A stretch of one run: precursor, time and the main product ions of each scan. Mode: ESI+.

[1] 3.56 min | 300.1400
198.9745 6
217.0531 9
226.2319 7
239.9665 8
242.1062 7
255.1768 7
257.3088 4
268.0902 6
271.8356 5
281.3483 5
282.1685 20
283.0972 100

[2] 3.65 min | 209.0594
149.0039 100
167.0233 50
191.0483 94

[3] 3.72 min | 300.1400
182.0345 4
225.1943 5
240.0937 5
255.2700 5
258.9283 9
281.3092 7
282.1857 30
283.1736 89
300.1424 100

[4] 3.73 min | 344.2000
104.9921 21
116.1570 9
139.0726 10
146.9669 10
147.9036 10
163.1482 18
164.1504 21
181.1581 17
182.1606 17
185.0961 13
272.1073 9
284.1928 100
285.1952 71
286.1261 10

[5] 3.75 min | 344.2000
85.0669 16
132.0875 8
181.1637 10
182.1890 21
243.1255 7
244.1906 10
263.0199 14
283.2633 24
284.1814 100
285.1534 94
286.2681 20
312.2817 29
326.2827 40
327.2378 40

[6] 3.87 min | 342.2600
85.0577 22
181.2304 9
283.1506 100
342.2556 20

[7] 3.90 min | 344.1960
85.1121 26
132.0531 31
233.0589 13
244.0067 12
262.8890 25
269.0693 10
284.2528 43
285.2487 100
286.2668 11
302.0895 12
302.9598 9
312.1657 40
326.2071 69
327.2762 35

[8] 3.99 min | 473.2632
357.1160 12
377.2498 15
391.1068 36
412.5083 17
413.1205 54
415.2011 34
417.2267 14
428.8282 12
429.4777 11
436.7447 15
437.4768 37
455.3321 100
456.2092 22
473.2567 37

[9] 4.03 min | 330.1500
186.1157 16
244.7341 8
248.1028 7
254.2222 7
255.1999 6
269.1855 6
269.9986 6
271.0486 8
272.1158 7
288.8044 21
301.2432 6
302.1080 5
313.1615 47
330.1537 100

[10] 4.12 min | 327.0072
89.0865 18
116.0341 61
133.0616 36
174.9406 15
177.0015 17
221.2211 14
235.2480 12
250.9311 100
253.1654 20
267.1816 35
291.2473 14
295.2408 13
308.1963 28
309.1270 55

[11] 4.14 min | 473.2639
321.0881 8
327.0758 12
353.2181 7
357.1125 12
391.1313 9
399.1696 7
412.8157 20
414.9539 41
429.0541 11
430.9406 15
436.4131 8
437.3159 34
455.2365 100
456.1469 20

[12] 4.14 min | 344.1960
144.1017 10
183.1741 18
285.2056 100
312.1013 55

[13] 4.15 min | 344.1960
85.0758 24
183.1832 12
285.1815 100
326.1423 6
327.2062 14

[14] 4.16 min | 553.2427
102.1350 5
164.2012 5
215.8851 5
254.2392 5
369.1829 16
371.1606 9
413.1534 11
439.1270 41
464.2179 6
468.4911 6
493.0654 8
495.1888 100

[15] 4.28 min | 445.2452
145.1057 15
197.0822 16
213.2437 10
300.1455 28
329.2500 11
331.2259 14
341.0172 24
385.1544 10
385.3118 12
399.3285 19
403.8951 10
409.3093 41
427.3179 49
445.2436 100

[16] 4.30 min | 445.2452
197.1529 7
269.0522 6
333.1978 5
341.0747 8
363.0983 7
385.1038 26
386.9165 23
391.3350 7
399.3122 6
401.0771 7
409.2548 24
427.2426 92
428.3394 16
429.0806 100

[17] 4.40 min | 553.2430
101.1247 6
113.0759 6
179.0717 4
313.1201 8
357.0837 5
369.1829 18
439.1283 44
484.3239 6
495.1906 100
553.2499 12

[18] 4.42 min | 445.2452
313.2863 6
329.3087 7
333.1043 9
340.9277 5
385.1602 20
386.9689 12
399.4761 14
401.3012 6
404.1035 5
409.2628 26
426.4989 9
427.3524 77
429.0086 100
436.8484 8

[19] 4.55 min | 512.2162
184.1315 13
327.2338 5
448.4821 6
452.3469 6
453.1331 6
454.0136 4
469.0184 4
476.1108 5
493.3073 12
494.3814 72
495.2422 100
503.1049 4

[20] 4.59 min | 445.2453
321.2007 7
341.1057 13
362.9785 22
364.8162 13
371.3383 11
372.4479 10
381.2463 11
385.1635 20
399.3010 17
409.4569 27
413.1815 13
427.1692 100
429.1717 88
436.7224 5

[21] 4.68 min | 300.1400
115.9910 9
169.2012 11
186.1543 13
223.8419 21
230.2567 20
232.2638 8
240.1544 52
241.2548 11
242.2172 40
244.2413 15
258.8705 30
281.3373 8
282.2143 99
283.1765 100

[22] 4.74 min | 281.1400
128.1068 23
129.1100 4
165.0730 75
166.0766 18
193.0678 7
281.1391 100

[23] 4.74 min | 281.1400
104.9940 19
128.0640 24
141.0683 5
151.1471 6
165.0472 25
166.0613 5
194.0498 5
205.1667 15
206.1992 14
207.1409 36
210.9959 5
221.1637 20
245.1467 18
263.2649 100

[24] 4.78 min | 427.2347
129.1302 4
185.0708 73
203.1068 14
269.1641 16
287.1740 5
297.0980 28
315.2236 100
345.1974 7
367.0504 9
369.0964 6
391.2234 5
409.2522 41
410.3550 31

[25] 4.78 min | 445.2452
104.9925 13
164.9214 11
202.9618 10
204.9397 28
220.9736 12
300.1447 30
341.0183 46
359.0274 24
362.9249 17
385.1777 15
399.3166 13
409.3119 29
427.3175 45
445.2437 100

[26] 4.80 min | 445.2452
325.1665 9
333.1568 11
362.9893 35
385.1728 33
386.9898 21
391.3345 14
399.4044 11
401.2613 11
409.3982 27
417.3586 6
427.2973 100
428.2874 21
429.1176 77
436.8043 17

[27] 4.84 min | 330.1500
166.1841 7
186.0643 28
258.0012 10
266.2162 11
267.1386 6
268.2846 17
273.7291 6
287.1041 10
289.0054 11
298.1053 9
311.3462 41
312.2037 56
313.1805 19
330.1459 100

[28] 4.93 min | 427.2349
185.0729 60
203.0613 15
269.2356 14
297.2260 20
315.2468 100
345.0107 6
367.0041 9
391.2226 5
409.3242 30
410.3869 29

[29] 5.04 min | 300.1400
128.9167 9
199.0744 5
200.1097 9
212.1646 7
226.2384 21
237.9061 6
240.0644 29
241.9847 17
243.1966 9
244.0164 19
258.9341 28
276.7347 21
282.1449 34
283.1841 100

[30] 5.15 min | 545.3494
419.3331 20
463.0651 16
483.4846 13
485.0338 45
486.7963 14
487.4475 17
489.1878 24
501.0704 18
509.4300 19
526.3589 37
527.3553 100
528.2181 27
536.3670 39
537.0071 21

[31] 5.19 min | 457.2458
98.0963 5
156.1381 100
157.1419 12
341.2837 8
343.2636 22
410.2703 4
439.3564 33

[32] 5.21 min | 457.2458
156.1385 31
157.1723 9
327.1732 5
343.3593 26
372.2987 5
397.2772 16
398.6935 13
399.3755 7
410.3550 11
416.2551 6
421.3782 14
438.7026 26
439.3788 100
440.2169 6

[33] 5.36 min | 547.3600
335.9875 5
371.2163 13
421.2146 6
473.2650 5
487.1019 20
489.0903 5
499.1634 17
503.3876 4
511.1884 5
528.5312 27
529.4099 79
530.3429 100
538.4402 10
541.3243 13

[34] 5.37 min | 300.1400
109.0540 10
178.1308 11
198.0947 17
213.1766 10
229.2041 18
230.1335 9
240.0916 13
241.0707 9
256.0753 9
257.1064 14
258.8090 49
281.1929 10
282.1477 49
283.1818 100

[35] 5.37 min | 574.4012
93.9120 48
133.0853 100
154.8135 49
184.1129 49
280.2648 70
304.8795 47
404.2028 61
466.4883 66
556.5428 64

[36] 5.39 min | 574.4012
467.2229 14
488.3514 18
493.0400 17
514.2595 29
515.1876 12
517.1631 12
529.3779 14
538.4941 12
539.3332 12
541.9539 11
555.4684 37
556.4224 100
557.3935 82
565.5728 42

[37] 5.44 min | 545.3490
223.8247 19
245.1540 25
387.3651 22
415.3903 47
417.4083 42
423.1511 46
424.7584 46
462.9164 35
484.8455 19
489.3843 39
501.1305 24
503.9703 18
527.5833 100
528.3655 24

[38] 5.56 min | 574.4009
183.8988 66
203.9045 71
212.9126 64
234.9794 68
368.9913 67
376.1766 100
408.7559 70

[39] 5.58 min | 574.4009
460.2842 8
487.4583 9
488.3451 29
513.9981 10
515.0741 12
516.1141 17
529.5085 9
539.3307 13
544.2074 11
545.4805 8
555.4221 38
556.3807 100
557.4555 54
565.3772 18

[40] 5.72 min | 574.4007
411.7428 9
439.3881 5
455.2747 11
481.0799 5
488.3853 26
497.3171 5
514.1237 15
515.1025 11
539.5204 9
555.4918 33
556.4620 100
557.4074 33
564.8605 5
565.8480 14

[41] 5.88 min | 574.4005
273.7382 8
317.2805 9
377.2127 11
457.4228 13
459.3630 8
487.4525 11
488.3481 56
514.1510 14
536.2530 8
539.4136 13
555.4622 39
556.4053 100
557.3066 44
566.1334 16

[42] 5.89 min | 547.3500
371.2422 9
455.1736 6
487.1639 15
491.2524 4
511.1594 4
528.8110 24
529.4596 75
530.4017 100
538.1417 29
538.9452 10

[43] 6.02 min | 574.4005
411.3531 12
431.0781 10
465.3341 11
480.6726 45
481.3206 53
481.9454 14
487.3889 29
488.2771 100
514.5707 16
538.7432 11
539.3980 18
555.4838 53
556.6183 56
574.4020 35

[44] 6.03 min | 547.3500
371.2502 4
431.2361 4
487.2422 11
488.3386 5
503.3210 6
511.4429 5
528.6339 16
529.3474 100
530.3539 78
531.0480 5
538.2844 7

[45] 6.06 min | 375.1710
263.0465 46
319.1090 100
375.1719 62

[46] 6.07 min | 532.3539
375.1717 100
431.2339 88
487.2968 33
532.3543 6

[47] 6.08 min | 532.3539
431.2066 24
487.2762 100

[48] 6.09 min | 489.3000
319.1052 6
320.1115 12
321.1147 13
375.1694 11
376.1748 61
377.1776 100
433.2397 17

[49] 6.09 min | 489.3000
376.1534 7
377.1128 12
432.3007 33
433.2066 100

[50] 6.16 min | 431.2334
263.0464 9
319.1089 53
375.1717 100

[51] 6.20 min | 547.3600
371.2192 6
487.3226 5
489.0976 4
490.3470 5
511.5073 5
528.5251 13
529.4092 79
530.3782 100

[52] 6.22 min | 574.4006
101.1183 14
104.1068 59
133.0851 18
146.9814 56
203.0084 20
207.8824 15
374.2634 15
375.1705 24
403.2932 19
457.2329 100
468.2486 15
516.3047 61
555.4456 25
556.4462 30

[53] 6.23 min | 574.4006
481.7085 14
490.3445 12
514.4451 13
515.2646 21
516.3444 83
517.4698 13
537.6456 9
538.4000 12
539.4933 8
555.4908 53
556.5287 77
557.4174 27
565.4731 100
566.5490 9

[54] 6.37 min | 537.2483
281.0750 14
313.2620 9
339.2332 8
340.3449 7
385.0971 6
477.0572 18
479.1724 100
501.5320 17
504.0201 20
518.7526 39
519.5027 90
520.3055 47
527.7267 21
528.5602 62

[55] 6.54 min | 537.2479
339.2968 11
477.2429 6
478.1534 8
479.2030 100
504.2900 12
519.2620 48
520.1868 42
528.2134 53
529.0809 8
534.7689 7

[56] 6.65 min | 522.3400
184.0601 58
185.0503 28
186.0328 15
457.4073 22
458.4030 15
467.4178 19
468.4288 12
485.4426 37
486.3914 24
503.4075 39
504.3504 100

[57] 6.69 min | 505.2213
362.1060 7
363.3062 10
364.3958 6
393.4210 7
407.3399 24
408.2804 6
445.1740 60
446.2786 18
450.4327 7
468.4662 27
469.4696 35
486.4181 56
487.3568 100
488.2616 16

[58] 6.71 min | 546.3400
104.1066 40
105.1099 12
184.0730 100
185.0766 32
186.0773 17
527.3324 5
528.3343 8
546.3453 14

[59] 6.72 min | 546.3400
184.0582 28
185.0671 9
527.3668 100
528.3218 50
529.3262 5

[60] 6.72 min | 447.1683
177.0326 7
215.1512 9
223.0576 18
259.0054 28
272.1940 15
279.0619 23
280.0859 13
335.0726 45
336.1198 70
391.1052 100
392.0969 59
411.4001 5
429.3843 13
430.3723 7

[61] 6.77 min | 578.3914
520.3321 100
559.4342 21
560.4189 12

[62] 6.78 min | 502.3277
361.2955 6
443.2820 31
484.2724 13
485.3132 4
502.3320 100

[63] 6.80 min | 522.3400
184.0460 33
185.0430 11
186.1145 5
502.4138 4
503.3417 100
504.3144 88

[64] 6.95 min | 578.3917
147.0405 19
165.1055 17
183.2005 8
211.1483 12
263.1618 8
279.1546 12
349.3057 9
421.3523 7
520.2583 26
523.4555 7
541.4598 20
542.4197 12
559.4678 100
560.4606 56

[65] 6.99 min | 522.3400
104.1066 21
105.1100 7
167.9794 20
184.0730 52
185.0767 18
186.0773 12
461.2036 100
504.3356 6
522.3453 23

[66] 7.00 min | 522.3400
184.0560 17
185.0400 7
461.1996 100
503.3854 27
504.3901 95
522.3382 6

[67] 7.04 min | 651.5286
163.1114 23
184.0729 7
219.1739 100
377.0905 5
539.1952 10
595.2571 40
633.3977 7

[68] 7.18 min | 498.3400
104.1067 6
184.0730 100
185.0766 39
186.0774 26

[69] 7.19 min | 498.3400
184.0806 100
185.0726 37
186.0370 17
479.3910 89
480.3601 79

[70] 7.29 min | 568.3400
104.1067 40
146.9816 6
509.2630 100
568.3381 14

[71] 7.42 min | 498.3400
104.1067 39
105.1100 11
184.0731 100
185.0766 33
186.0775 16
479.3324 6
480.3347 6
498.3451 14

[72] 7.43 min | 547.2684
184.0534 27
399.3500 8
433.3757 4
486.5094 7
487.3535 25
488.3256 6
511.4008 5
528.3376 69
529.3653 100
530.4413 29

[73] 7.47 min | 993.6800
104.1067 63
105.1100 12
184.0731 100
185.0767 20
186.0774 7
478.3292 8
479.3323 12
480.3346 8
496.3400 44
497.3430 65
498.3448 47

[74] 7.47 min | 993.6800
478.3510 14
479.3074 17
480.3076 9
496.4259 83
497.3231 100
498.2564 58
510.3646 6
511.3371 7
512.3393 4
599.4449 21
600.4453 39
601.4099 28

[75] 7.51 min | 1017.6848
104.1068 16
184.0732 100
478.3295 5
496.3401 28
522.3559 7

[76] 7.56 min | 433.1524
215.1409 10
223.0312 6
244.9816 7
271.1919 10
279.0552 28
320.9885 23
335.1426 84
377.0388 100

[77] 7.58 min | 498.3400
104.1131 8
184.0590 31
185.0667 12
186.0494 5
478.4505 4
479.3864 100
480.3618 71

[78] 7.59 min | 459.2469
146.9671 80
301.2189 9
313.2637 100
335.3034 16
415.2229 33
440.4073 5
441.3191 29
442.2874 18

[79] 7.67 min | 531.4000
184.0771 25
185.0432 9
512.4161 100
513.3416 44

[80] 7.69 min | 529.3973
184.0706 41
185.0878 6
511.4458 91
512.3864 100

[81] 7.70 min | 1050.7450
104.1067 61
184.0730 100
504.3449 10
511.3885 10
522.3555 55
523.3582 13
529.3987 57
530.4017 12

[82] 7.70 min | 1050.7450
504.4023 15
511.4276 16
522.4085 100
528.7261 6
529.4205 96
536.4089 7
543.4551 6
625.4772 32
632.5366 32

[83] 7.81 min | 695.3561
184.0556 23
488.2026 45
496.4331 37
580.2509 41
593.5042 35
637.4838 55
638.4332 45
640.2305 24
656.8580 30
659.3761 49
660.5198 61
661.6256 100
678.5752 57
686.9891 68

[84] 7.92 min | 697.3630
637.3579 100
638.4263 14
659.4640 17
679.5720 8

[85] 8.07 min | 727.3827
313.1194 4
369.1819 33
557.2053 16
613.2680 70
614.2725 6
669.3303 100
670.3386 9
727.3881 4

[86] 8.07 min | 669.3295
181.0261 17
245.0938 8
283.1092 12
313.1198 30
369.1824 100
370.1855 7
557.2067 52
558.2089 5
613.2686 94
614.2732 10
669.3314 44

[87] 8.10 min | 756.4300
133.0854 7
369.1817 6
613.2659 38
656.7628 4
669.3302 100
670.7617 4
707.9994 5
756.4357 30

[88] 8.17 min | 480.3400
104.0747 53
124.9668 10
181.0067 32
184.0751 13
240.0975 60
339.3636 31
419.2880 5
421.3511 6
462.3054 100

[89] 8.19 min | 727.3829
146.1846 5
165.1722 5
268.8312 5
313.1237 7
317.7667 5
354.4185 5
369.1823 43
475.4059 5
557.2074 9
613.2678 80
626.3928 6
669.3315 100
683.7659 7
700.1144 7

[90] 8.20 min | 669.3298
181.0258 17
245.0934 7
283.1088 11
313.1194 29
369.1819 100
557.2056 55
613.2676 98
669.3304 46

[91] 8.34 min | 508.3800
104.0735 100
183.9772 15
431.3293 9
448.6584 5
449.3390 8
489.4203 4
490.3746 24

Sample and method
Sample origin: Homo sapiens
Mass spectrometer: LTQ Velos ETD
Material: blood plasma
Method: LC-MS/MS lipidomics, positive mode
Clinical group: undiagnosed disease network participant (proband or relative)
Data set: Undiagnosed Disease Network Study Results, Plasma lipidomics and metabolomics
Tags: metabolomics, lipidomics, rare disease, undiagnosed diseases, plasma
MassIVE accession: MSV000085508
